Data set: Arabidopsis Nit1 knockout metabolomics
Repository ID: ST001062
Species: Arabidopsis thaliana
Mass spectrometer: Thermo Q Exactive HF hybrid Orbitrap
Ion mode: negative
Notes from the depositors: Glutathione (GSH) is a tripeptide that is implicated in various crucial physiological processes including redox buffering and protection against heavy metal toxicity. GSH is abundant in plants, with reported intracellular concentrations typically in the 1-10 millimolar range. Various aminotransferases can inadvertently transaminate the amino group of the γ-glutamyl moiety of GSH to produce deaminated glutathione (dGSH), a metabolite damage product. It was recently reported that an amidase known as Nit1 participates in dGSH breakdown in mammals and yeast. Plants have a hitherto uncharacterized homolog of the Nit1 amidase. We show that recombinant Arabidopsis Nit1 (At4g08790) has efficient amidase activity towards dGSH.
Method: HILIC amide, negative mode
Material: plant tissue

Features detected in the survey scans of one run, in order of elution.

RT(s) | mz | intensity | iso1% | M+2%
425 | 166.036 | 2.7e5 | - | -
426 | 100.932 | 2.5e5 | - | -
427 | 129.975 | 3.4e5 | - | -
427 | 61.987 | 3.9e6 | - | -
427 | 100.932 | 3.5e5 | - | -
428 | 142.998 | 2.6e6 | 5 | 1
428 | 162.939 | 1.1e6 | - | -
428 | 189.040 | 7.3e5 | 7 | -
428 | 129.018 | 7.3e5 | - | -
428 | 99.008 | 7.3e5 | - | -
428 | 101.023 | 6.6e5 | - | -
428 | 330.120 | 6.1e5 | 11 | 4
428 | 129.975 | 4.7e5 | - | -
428 | 111.008 | 2.8e5 | - | -
428 | 145.013 | 2.5e5 | - | -
429 | 138.019 | 6.2e5 | 12 | -
429 | 341.109 | 3.8e5 | 12 | -
430 | 324.073 | 3.7e5 | - | -
430 | 238.971 | 3.1e5 | - | -
430 | 208.061 | 2.7e5 | - | -
430 | 340.126 | 2.9e5 | 14 | -
430 | 94.029 | 2.4e5 | - | -
430 | 221.981 | 2.3e5 | - | -
431 | 321.065 | 2.8e6 | 13 | 4
431 | 269.088 | 7.4e5 | 9 | -
432 | 89.023 | 8.2e5 | - | -
433 | 129.975 | 5.2e5 | - | -
433 | 218.030 | 3.0e5 | - | -
433 | 329.088 | 2.6e5 | 14 | -
433 | 133.050 | 2.7e6 | - | -
434 | 464.073 | 6.5e5 | 18 | 14
434 | 75.007 | 3.5e5 | - | -
434 | 146.965 | 2.0e6 | - | -
434 | 100.932 | 5.8e5 | - | -
436 | 128.958 | 1.7e6 | - | -
436 | 71.013 | 5.3e5 | - | -
436 | 145.949 | 4.9e5 | - | -
436 | 161.045 | 4.8e5 | - | -
436 | 75.007 | 3.8e5 | - | -
437 | 259.049 | 3.5e6 | 8 | 4
437 | 133.050 | 3.1e6 | - | -
437 | 155.009 | 1.8e6 | 6 | -
437 | 111.019 | 1.2e6 | 5 | -
437 | 101.023 | 7.1e5 | - | -
437 | 71.013 | 6.7e5 | - | -
437 | 253.002 | 6.7e5 | 6 | -
437 | 271.013 | 4.9e5 | - | -
437 | 158.045 | 4.9e5 | - | -
437 | 63.961 | 4.1e5 | - | -
437 | 300.076 | 2.7e5 | - | -
438 | 209.009 | 1.3e6 | 10 | -
438 | 328.107 | 1.2e6 | 12 | 3
438 | 148.043 | 1.1e6 | - | -
438 | 113.023 | 6.4e5 | - | -
438 | 239.020 | 2.5e5 | 11 | -
439 | 160.061 | 2.1e6 | 6 | -
439 | 129.975 | 7.4e5 | - | -
439 | 340.125 | 3.9e5 | 12 | -
440 | 100.932 | 8.1e5 | - | -
440 | 299.085 | 4.1e5 | 9 | -
440 | 236.089 | 3.1e5 | - | -
442 | 89.023 | 3.5e6 | - | -
442 | 129.018 | 7.9e5 | - | -
442 | 385.114 | 6.7e5 | 16 | -
442 | 255.072 | 4.7e5 | 10 | -
443 | 101.023 | 1.2e6 | 4 | -
443 | 143.034 | 9.6e5 | - | -
443 | 129.975 | 9.6e5 | - | -
443 | 216.036 | 6.1e5 | 5 | -
443 | 87.008 | 5.2e5 | - | -
443 | 85.028 | 4.2e5 | - | -
443 | 157.061 | 3.7e5 | - | -
443 | 256.059 | 2.9e5 | - | -
443 | 134.053 | 2.5e5 | - | -
443 | 119.946 | 2.3e5 | - | -
443 | 91.002 | 1.6e6 | - | -
443 | 315.072 | 1.1e6 | 14 | -
444 | 233.030 | 4.0e5 | 10 | -
445 | 128.958 | 1.5e6 | - | -
445 | 223.024 | 3.8e5 | 13 | -
446 | 217.030 | 3.3e6 | - | -
446 | 113.023 | 1.8e6 | 6 | -
446 | 71.013 | 1.8e6 | - | -
446 | 225.061 | 1.7e6 | 8 | 2
446 | 161.045 | 1.6e6 | 6 | -
446 | 119.034 | 1.3e6 | 4 | -
446 | 143.034 | 1.0e6 | 6 | -
446 | 147.065 | 3.0e5 | 5 | -
446 | 115.920 | 2.5e5 | - | -
446 | 102.956 | 2.4e5 | - | -
446 | 133.050 | 3.9e6 | - | -
446 | 112.985 | 3.4e6 | - | -
446 | 129.975 | 1.1e6 | 1 | -
446 | 131.034 | 5.0e5 | - | -
446 | 149.045 | 4.4e5 | - | -
446 | 172.061 | 3.4e5 | - | -
446 | 258.995 | 2.6e5 | - | -
446 | 340.125 | 2.4e5 | - | -
448 | 315.073 | 1.8e6 | 15 | 2
448 | 71.013 | 1.2e6 | - | -
448 | 87.007 | 4.5e5 | - | -
449 | 129.975 | 9.6e5 | - | -
449 | 101.023 | 8.1e5 | - | -
450 | 133.050 | 3.5e6 | - | -
450 | 283.078 | 1.5e6 | 8 | -
450 | 299.077 | 1.3e6 | 13 | -
450 | 129.018 | 1.2e6 | - | -
450 | 313.114 | 1.2e6 | 10 | -
450 | 193.053 | 1.0e6 | 7 | -
450 | 358.100 | 6.5e5 | - | -
450 | 330.104 | 4.9e5 | 9 | -
450 | 208.985 | 4.8e5 | - | -
450 | 373.118 | 3.9e5 | 12 | -
450 | 137.023 | 2.6e5 | - | -
451 | 144.922 | 3.2e5 | - | -
451 | 207.029 | 4.2e5 | 12 | 34
452 | 112.985 | 1.5e6 | - | -
452 | 325.057 | 9.0e5 | 16 | -
452 | 223.025 | 7.5e5 | 10 | -
452 | 362.073 | 4.8e5 | 15 | -
452 | 197.009 | 4.7e5 | 7 | -
452 | 231.932 | 3.8e5 | - | -
452 | 88.987 | 2.8e5 | - | -
452 | 218.030 | 2.7e5 | 13 | -
452 | 313.093 | 2.4e5 | - | -
452 | 100.932 | 1.1e6 | - | -
452 | 175.060 | 7.1e5 | 8 | -
452 | 518.045 | 6.0e5 | 17 | 12
452 | 534.019 | 3.7e5 | - | -
452 | 535.037 | 2.3e5 | 19 | 16
453 | 226.996 | 3.1e6 | 6 | 30
453 | 363.116 | 7.4e5 | - | -
453 | 154.998 | 3.1e5 | - | -
453 | 346.126 | 2.3e5 | - | -
453 | 272.063 | 2.7e6 | 8 | 2
453 | 133.050 | 2.3e6 | 5 | -
453 | 236.005 | 2.1e6 | 7 | 2
453 | 99.008 | 8.3e5 | - | -
453 | 245.043 | 5.6e5 | - | -
453 | 208.985 | 4.8e5 | - | -
453 | 359.099 | 4.4e5 | 18 | -
453 | 249.062 | 3.7e5 | 10 | -
453 | 325.078 | 3.4e5 | - | -
453 | 133.013 | 1.3e6 | - | -
453 | 129.018 | 1.3e6 | - | -
453 | 100.932 | 9.4e5 | - | -
453 | 71.013 | 7.9e5 | - | -
453 | 260.003 | 7.2e5 | - | -
453 | 113.023 | 5.4e5 | - | -
453 | 105.018 | 4.1e5 | - | -
454 | 85.028 | 4.7e5 | - | -
455 | 99.008 | 1.5e6 | 8 | -
455 | 111.008 | 6.7e5 | - | -
455 | 71.013 | 3.9e6 | - | -
455 | 296.135 | 3.4e5 | - | -
455 | 237.025 | 2.5e5 | - | -
455 | 95.013 | 2.3e5 | - | -
455 | 184.058 | 2.3e5 | - | -
455 | 125.023 | 2.3e5 | - | -
456 | 161.045 | 3.0e6 | 7 | -
456 | 209.066 | 3.0e6 | 8 | -
456 | 343.125 | 2.6e6 | 16 | -
456 | 181.071 | 2.5e6 | 6 | -
456 | 143.034 | 2.1e6 | 5 | -
456 | 297.119 | 2.0e6 | 13 | -
456 | 105.018 | 1.8e6 | - | -
456 | 243.012 | 1.5e6 | 7 | -
456 | 248.960 | 1.5e6 | 4 | -
456 | 219.014 | 1.4e6 | 8 | -
456 | 180.972 | 1.2e6 | - | -
456 | 131.034 | 1.1e6 | - | -
456 | 174.016 | 1.0e6 | - | -
456 | 316.948 | 9.4e5 | - | -
456 | 309.113 | 8.3e5 | 17 | -
456 | 203.019 | 6.9e5 | - | -
456 | 572.017 | 6.5e5 | 15 | -
456 | 196.022 | 6.1e5 | - | -
456 | 490.013 | 5.3e5 | 10 | -
456 | 384.080 | 5.3e5 | - | -
456 | 272.961 | 5.2e5 | - | -
456 | 391.122 | 4.6e5 | - | -
456 | 177.040 | 3.9e5 | - | -
456 | 384.935 | 3.8e5 | - | -
456 | 231.049 | 3.7e5 | - | -
456 | 190.035 | 3.5e5 | - | -
456 | 83.013 | 3.1e5 | - | -
456 | 340.948 | 3.1e5 | - | -
456 | 214.033 | 3.0e5 | - | -
456 | 332.982 | 3.0e5 | - | -
456 | 227.077 | 2.7e5 | - | -
456 | 452.923 | 2.6e5 | - | -
456 | 176.020 | 2.6e5 | - | -
456 | 255.072 | 2.4e5 | - | -
456 | 99.008 | 1.7e6 | 7 | -
456 | 207.051 | 7.7e5 | - | -
456 | 439.040 | 6.4e5 | - | -
456 | 423.029 | 6.4e5 | - | -
456 | 116.071 | 6.2e5 | - | -
456 | 326.109 | 5.0e5 | - | -
456 | 109.010 | 4.8e5 | - | -
456 | 250.979 | 4.4e5 | - | -
456 | 238.070 | 3.6e5 | - | -
456 | 311.000 | 2.6e5 | - | -
456 | 408.936 | 2.5e5 | - | -
456 | 73.028 | 2.3e5 | - | -
456 | 436.006 | 2.2e5 | - | -
457 | 308.099 | 9.7e5 | 12 | -
457 | 146.045 | 7.8e5 | - | -
457 | 223.028 | 5.7e5 | - | -
457 | 254.015 | 5.4e5 | - | -
457 | 285.083 | 4.4e5 | - | -
457 | 320.062 | 3.3e5 | - | -
457 | 302.052 | 2.6e5 | - | -
457 | 175.662 | 2.2e5 | - | -
458 | 87.008 | 3.4e6 | 5 | -
458 | 116.006 | 2.1e6 | - | -
458 | 289.020 | 7.6e5 | - | -
458 | 174.388 | 4.0e5 | - | -
458 | 177.886 | 3.8e5 | - | -
458 | 160.061 | 3.5e5 | - | -
458 | 307.031 | 3.2e5 | - | -
458 | 206.082 | 2.7e5 | - | -
458 | 334.115 | 2.3e5 | - | -
458 | 325.057 | 3.7e6 | 16 | -
458 | 182.990 | 3.2e6 | - | -
458 | 85.028 | 3.1e6 | 4 | -
458 | 111.008 | 2.7e6 | 10 | -
458 | 188.056 | 2.5e6 | - | -
458 | 357.083 | 2.1e6 | 12 | -
458 | 295.067 | 1.6e6 | 18 | -
458 | 189.076 | 1.3e6 | - | -
458 | 216.051 | 1.2e6 | - | -
458 | 209.045 | 1.0e6 | - | -
458 | 325.078 | 9.8e5 | - | -
458 | 252.996 | 9.4e5 | - | -
458 | 383.099 | 8.5e5 | - | -
458 | 424.021 | 6.2e5 | - | -
458 | 193.035 | 6.0e5 | - | -
458 | 339.094 | 5.9e5 | - | -
458 | 373.078 | 5.4e5 | - | -
458 | 339.109 | 5.4e5 | - | -
458 | 72.992 | 5.3e5 | - | -
458 | 244.046 | 5.1e5 | - | -
458 | 289.093 | 4.6e5 | - | -
458 | 130.086 | 4.4e5 | - | -
458 | 241.072 | 4.2e5 | - | -
458 | 219.051 | 4.0e5 | - | -
458 | 175.664 | 4.0e5 | - | -
458 | 144.066 | 4.0e5 | - | -
458 | 313.093 | 3.4e5 | - | -
458 | 371.062 | 2.9e5 | - | -
458 | 574.035 | 2.8e5 | - | -
458 | 338.065 | 2.6e5 | - | -
459 | 105.018 | 3.8e6 | - | -
459 | 172.024 | 2.3e6 | - | -
459 | 414.068 | 1.5e6 | 20 | -
459 | 392.120 | 1.5e6 | - | -
459 | 499.167 | 1.2e6 | - | -
459 | 158.081 | 1.1e6 | - | -
459 | 501.089 | 1.1e6 | - | -
459 | 723.143 | 5.9e5 | 23 | -
459 | 313.018 | 5.3e5 | - | -
459 | 216.087 | 5.0e5 | - | -
459 | 174.040 | 5.0e5 | - | -
459 | 177.889 | 3.7e5 | - | -
459 | 117.018 | 3.1e5 | - | -
459 | 233.066 | 2.6e5 | - | -
459 | 190.053 | 2.6e5 | - | -
459 | 142.050 | 1.4e6 | - | -
459 | 355.089 | 1.3e6 | 11 | -
459 | 167.020 | 1.1e6 | - | -
459 | 361.067 | 7.6e5 | 49 | -
459 | 321.047 | 6.2e5 | - | -
459 | 160.024 | 3.7e5 | - | -
459 | 362.073 | 2.9e5 | - | -
459 | 100.039 | 2.8e5 | - | -
459 | 287.077 | 2.3e5 | - | -
459 | 114.055 | 3.6e5 | - | -
459 | 367.088 | 2.4e5 | - | -
460 | 89.023 | 3.9e6 | - | -
460 | 367.052 | 5.3e5 | - | -
461 | 185.021 | 8.1e5 | - | -
461 | 260.002 | 3.1e5 | - | -
461 | 167.017 | 3.0e5 | - | -
461 | 242.052 | 5.4e5 | - | -
462 | 105.018 | 2.9e6 | 3 | -
462 | 191.056 | 1.4e6 | - | -
462 | 299.099 | 9.1e5 | 12 | -
462 | 360.114 | 4.0e5 | - | -
462 | 253.093 | 2.9e5 | - | -
462 | 132.867 | 2.5e5 | - | -
462 | 254.015 | 3.4e6 | 7 | -
462 | 245.043 | 3.3e6 | 8 | 33
462 | 302.073 | 2.7e6 | 9 | -
462 | 97.011 | 2.6e6 | 3 | -
462 | 209.066 | 2.5e6 | 9 | -
462 | 146.965 | 2.0e6 | - | -
462 | 129.990 | 1.8e6 | - | -
462 | 91.002 | 1.8e6 | - | -
462 | 119.034 | 1.7e6 | - | -
462 | 316.089 | 9.4e5 | - | -
462 | 315.094 | 7.8e5 | - | -
462 | 218.049 | 7.8e5 | - | -
462 | 174.022 | 6.6e5 | - | -
462 | 236.005 | 6.1e5 | - | -
462 | 359.120 | 5.4e5 | - | -
462 | 226.996 | 4.5e5 | - | -
462 | 114.001 | 4.3e5 | - | -
462 | 275.054 | 3.0e5 | - | -
462 | 132.995 | 3.0e5 | - | -
462 | 232.065 | 2.8e5 | - | -
462 | 149.025 | 2.6e5 | - | -
462 | 373.135 | 2.6e5 | - | -
462 | 248.060 | 2.5e5 | - | -
463 | 139.021 | 4.0e5 | - | -
463 | 191.035 | 3.1e5 | - | -
463 | 202.018 | 2.5e6 | 4 | -
463 | 201.017 | 2.2e5 | - | -
463 | 193.071 | 2.2e5 | - | -
464 | 273.044 | 4.1e5 | - | -
464 | 132.066 | 3.5e5 | - | -
464 | 133.007 | 6.2e5 | - | -
464 | 309.047 | 3.5e5 | 17 | -
464 | 500.141 | 2.7e5 | 27 | -
464 | 309.119 | 8.9e5 | 12 | -
464 | 259.010 | 2.5e5 | 13 | -
465 | 91.002 | 2.0e6 | - | -
465 | 133.042 | 8.3e5 | 7 | -
465 | 133.007 | 8.0e5 | - | -
465 | 103.002 | 5.8e5 | - | -
465 | 154.998 | 5.7e5 | - | -
465 | 215.019 | 4.3e5 | - | -
465 | 260.024 | 4.2e5 | - | -
465 | 112.987 | 3.0e5 | - | -
465 | 277.020 | 2.9e5 | - | -
465 | 217.992 | 2.0e6 | - | -
465 | 132.984 | 6.8e5 | - | -
466 | 175.035 | 4.2e5 | - | -
466 | 132.029 | 2.4e5 | - | -
466 | 133.040 | 6.1e5 | - | -
467 | 159.040 | 3.9e5 | - | -
468 | 130.050 | 1.4e6 | 6 | -
468 | 289.018 | 1.4e6 | - | -
468 | 133.041 | 8.7e5 | - | -
468 | 101.023 | 6.6e5 | - | -
468 | 119.034 | 8.4e5 | - | -
468 | 88.039 | 2.7e5 | - | -
468 | 519.082 | 2.6e5 | 26 | -
468 | 304.992 | 2.3e5 | - | -
469 | 130.050 | 1.2e6 | 7 | -
469 | 133.039 | 4.4e5 | - | -
469 | 161.045 | 1.2e6 | 7 | -
469 | 205.035 | 5.1e5 | 5 | -
469 | 135.029 | 5.0e5 | - | -
469 | 225.017 | 2.6e5 | - | -
470 | 105.018 | 4.0e5 | - | -
470 | 261.073 | 2.3e5 | - | -
470 | 314.089 | 4.3e5 | 15 | -
470 | 270.099 | 3.7e5 | - | -
471 | 162.022 | 4.0e5 | - | -
471 | 435.135 | 9.7e5 | 22 | -
471 | 225.004 | 2.9e6 | 8 | -
471 | 175.060 | 4.9e5 | 5 | -
471 | 331.948 | 2.3e5 | - | -
472 | 174.040 | 4.0e5 | - | -
472 | 269.070 | 2.3e5 | - | -
472 | 91.002 | 1.9e6 | - | -
472 | 173.008 | 9.8e5 | 7 | -
473 | 594.169 | 3.3e5 | 26 | -
473 | 353.099 | 3.3e5 | - | -
473 | 506.152 | 3.0e5 | 26 | -
473 | 523.142 | 2.3e5 | - | -
474 | 337.078 | 4.5e5 | 13 | -
474 | 277.056 | 4.4e5 | - | -
474 | 245.114 | 2.7e5 | - | -
477 | 365.071 | 2.4e5 | - | -
477 | 340.052 | 2.3e6 | 10 | -
477 | 91.002 | 1.9e6 | - | -
477 | 411.078 | 2.6e5 | - | -
478 | 130.050 | 1.5e6 | - | -
478 | 89.023 | 2.6e6 | - | -
478 | 191.056 | 1.4e6 | - | -
478 | 72.992 | 1.1e6 | - | -
478 | 91.058 | 1.1e6 | - | -
478 | 175.060 | 7.1e5 | - | -
478 | 105.018 | 4.5e5 | - | -
478 | 252.055 | 2.6e5 | - | -
478 | 202.072 | 2.3e5 | - | -
478 | 295.067 | 2.3e5 | - | -
479 | 287.052 | 2.8e6 | 11 | -
479 | 71.012 | 2.3e6 | 3 | -
479 | 146.965 | 2.1e6 | - | -
479 | 163.060 | 2.0e6 | 8 | -
479 | 207.051 | 1.6e6 | 5 | 23
479 | 111.019 | 7.6e5 | - | -
479 | 101.023 | 7.3e5 | - | -
479 | 179.001 | 7.1e5 | - | -
479 | 163.024 | 7.0e5 | - | -
479 | 419.141 | 5.1e5 | - | -
479 | 254.016 | 4.2e5 | - | -
